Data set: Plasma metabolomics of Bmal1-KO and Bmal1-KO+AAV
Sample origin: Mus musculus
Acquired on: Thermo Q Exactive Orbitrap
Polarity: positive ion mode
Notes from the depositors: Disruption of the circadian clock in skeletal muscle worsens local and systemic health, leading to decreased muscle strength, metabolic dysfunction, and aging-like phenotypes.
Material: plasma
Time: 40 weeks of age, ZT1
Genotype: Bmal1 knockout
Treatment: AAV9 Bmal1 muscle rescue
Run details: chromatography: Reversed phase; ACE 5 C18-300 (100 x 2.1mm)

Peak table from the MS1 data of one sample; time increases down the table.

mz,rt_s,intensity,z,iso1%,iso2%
156.026,65,1.1e5,-,-,-
149.023,65,1.8e5,-,-,-
318.166,65,1.5e5,-,-,-
121.072,65,1.2e5,-,-,-
176.091,66,2.7e5,-,-,-
157.133,66,9.4e5,1,10,-
272.124,66,1.5e5,-,-,-
257.160,66,1.2e5,-,-,-
367.989,67,1.3e5,-,-,-
275.171,67,6.0e5,-,-,-
175.071,67,3.0e5,-,-,-
158.044,67,2.8e5,-,-,-
332.109,67,1.2e5,-,-,-
225.123,67,7.5e5,1,13,-
261.180,67,6.7e5,-,-,-
97.029,67,5.7e5,-,-,-
305.206,67,2.8e5,1,17,-
247.201,67,2.6e5,-,-,-
229.129,67,2.6e5,-,-,-
256.092,67,2.6e5,-,-,-
197.053,67,1.4e5,-,-,-
182.057,67,1.1e5,-,-,-
217.068,67,1.0e6,1,7,-
109.032,67,2.3e5,-,-,-
166.083,67,2.3e5,-,-,-
163.059,67,2.2e5,-,-,-
233.042,67,1.6e5,-,-,-
167.106,67,1.2e5,-,-,-
139.038,67,1.2e5,-,-,-
123.080,67,1.1e5,-,-,-
131.014,67,1.1e5,-,-,-
346.009,68,9.5e5,-,-,-
180.086,68,1.5e5,-,-,-
86.060,68,3.3e5,-,-,-
128.034,68,3.0e5,-,-,-
128.070,68,1.7e5,-,-,-
255.132,68,1.4e5,-,-,-
273.107,68,3.2e5,-,-,-
189.123,68,1.0e6,1,10,-
146.044,68,4.4e5,-,-,-
197.089,68,1.8e5,-,-,-
276.118,68,1.8e5,-,-,-
177.112,68,1.0e5,-,-,-
89.024,68,5.6e5,-,-,-
178.992,68,2.1e5,-,-,-
180.068,69,7.4e5,1,7,6
88.023,69,2.8e5,-,-,-
163.110,69,1.6e5,-,-,-
182.985,69,2.1e5,-,-,-
229.118,69,5.6e5,-,-,-
199.995,69,3.2e5,-,-,-
308.090,69,2.4e5,-,-,-
244.128,69,2.1e5,-,-,-
206.003,69,1.8e5,-,-,-
139.021,69,1.1e5,-,-,-
99.531,69,2.1e5,-,-,-
203.101,69,1.1e5,-,-,-
160.097,69,1.1e5,-,-,-
146.081,69,5.9e5,-,-,-
213.123,69,5.7e5,1,11,-
171.062,69,4.2e5,-,-,-
246.144,69,1.8e5,-,-,-
221.976,69,1.0e5,-,-,-
88.040,70,1.0e6,-,-,-
148.060,70,7.1e5,-,-,-
170.042,70,3.0e5,-,-,-
230.112,70,3.0e5,-,-,-
149.080,70,2.6e5,-,-,-
106.050,70,2.5e5,-,-,-
129.138,70,1.4e5,-,-,-
130.016,70,1.1e5,-,-,-
226.118,70,5.4e5,1,11,-
113.060,70,4.3e5,-,-,-
137.059,70,1.2e5,-,-,-
136.075,70,1.2e5,-,-,-
137.132,70,1.1e5,-,-,-
440.136,70,1.2e5,-,-,-
99.044,70,2.9e5,-,-,-
233.112,70,2.6e5,-,-,-
266.159,70,1.2e5,-,-,-
279.118,70,1.2e5,-,-,-
217.154,70,1.1e5,-,-,-
335.163,70,1.1e5,-,-,-
136.021,70,1.1e5,-,-,-
183.068,71,2.2e5,-,-,-
249.155,71,2.2e5,-,-,-
196.060,71,1.6e5,-,-,-
113.964,71,1.3e5,-,-,-
74.097,71,1.1e5,-,-,-
93.055,71,1.1e5,-,-,-
403.174,71,2.8e5,-,-,-
85.065,71,1.5e5,-,-,-
100.076,71,1.2e5,-,-,-
212.104,71,5.3e5,-,-,-
116.108,71,3.2e5,-,-,-
298.149,71,1.7e5,-,-,-
201.123,71,1.4e5,-,-,-
361.164,71,6.1e5,1,13,-
107.049,71,5.8e5,-,-,-
334.160,71,5.2e5,-,-,-
131.117,71,1.7e5,-,-,-
103.076,71,1.4e5,-,-,-
145.122,71,2.3e5,-,-,-
113.096,71,1.3e5,-,-,-
298.131,71,1.2e5,-,-,-
544.167,72,4.7e5,1,26,-
73.078,72,3.4e5,-,-,-
235.164,72,3.2e5,-,-,-
463.087,72,2.3e5,-,-,-
111.117,72,2.2e5,-,-,-
101.060,72,5.7e5,-,-,-
127.032,72,5.0e5,-,-,-
156.042,72,3.6e5,-,-,-
497.138,72,3.5e5,-,-,-
181.052,72,2.5e5,-,-,-
120.023,72,2.1e5,-,-,-
70.013,72,1.7e5,-,-,-
102.971,72,1.2e5,-,-,-
246.090,72,6.9e5,-,-,-
229.087,72,6.3e5,-,-,-
457.167,72,6.1e5,1,26,-
111.044,72,1.5e5,-,-,-
232.202,72,1.3e5,-,-,-
187.144,72,4.1e5,-,-,-
198.123,72,3.3e5,-,-,-
274.085,72,2.6e5,-,-,-
475.178,72,2.5e5,-,-,-
347.174,72,1.8e5,-,-,-
481.165,72,4.4e5,1,18,-
125.986,72,4.2e5,-,-,-
162.049,72,3.7e5,-,-,-
148.097,73,4.9e5,-,-,-
109.101,73,2.3e5,-,-,-
84.960,73,1.5e5,-,-,-
187.107,73,4.0e5,-,-,-
106.992,73,1.2e5,-,-,-
190.107,73,1.2e5,-,-,-
118.053,73,7.7e5,-,-,-
88.023,73,2.1e5,-,-,-
88.040,73,1.7e5,-,-,-
118.122,74,5.1e5,-,-,-
110.009,74,3.2e5,-,-,-
158.002,74,2.3e5,-,-,-
263.123,74,1.7e5,-,-,-
197.091,74,1.6e5,-,-,-
75.044,74,1.5e5,-,-,-
227.079,74,1.3e5,-,-,-
83.086,74,1.1e5,-,-,-
143.031,74,2.7e5,-,-,-
143.958,74,1.9e5,-,-,-
211.105,74,1.2e5,-,-,-
90.526,74,5.9e5,-,-,-
79.018,74,6.0e5,-,-,-
217.118,74,3.7e5,-,-,-
246.144,74,2.9e5,-,-,-
160.096,74,1.6e5,-,-,-
255.097,74,1.2e5,-,-,-
128.019,75,5.2e5,1,13,-
129.102,75,1.9e5,-,-,-
99.531,75,2.8e5,-,-,-
184.985,75,2.2e5,-,-,-
126.066,75,1.4e5,-,-,-
148.977,75,1.3e5,-,-,-
181.053,75,1.8e5,-,-,-
73.029,75,1.6e5,-,-,-
175.031,75,1.5e5,-,-,-
143.997,75,1.4e5,-,-,-
329.145,75,1.1e5,-,-,-
158.961,75,4.5e5,-,-,-
88.024,75,3.6e5,-,-,-
141.066,76,2.9e5,-,-,-
130.008,76,2.3e5,-,-,-
130.966,76,1.9e5,-,-,-
79.022,76,1.9e5,-,-,-
260.123,76,1.7e5,-,-,-
161.969,76,1.5e5,-,-,-
101.003,76,1.3e5,-,-,-
132.102,76,3.3e5,-,-,-
104.071,76,1.9e5,-,-,-
126.052,76,1.8e5,-,-,-
83.022,76,2.0e5,-,-,-
228.097,77,1.0e5,-,-,-
173.042,77,6.8e5,-,-,-
177.024,77,4.0e5,-,-,-
193.001,77,2.7e5,-,-,-
170.044,77,1.2e5,-,-,-
150.977,77,1.1e5,-,-,-
249.044,77,3.3e5,-,-,-
133.049,77,3.2e5,-,-,-
119.034,77,3.0e5,-,-,-
151.060,77,2.5e5,-,-,-
157.133,77,2.2e5,-,-,-
337.013,77,2.2e5,1,19,-
165.007,77,2.0e5,-,-,-
207.076,77,1.5e5,-,-,-
159.112,77,1.2e5,-,-,-
113.021,77,1.0e6,-,-,-
190.963,77,7.8e5,-,-,-
288.118,77,5.8e5,1,13,-
219.017,77,5.7e5,1,7,-
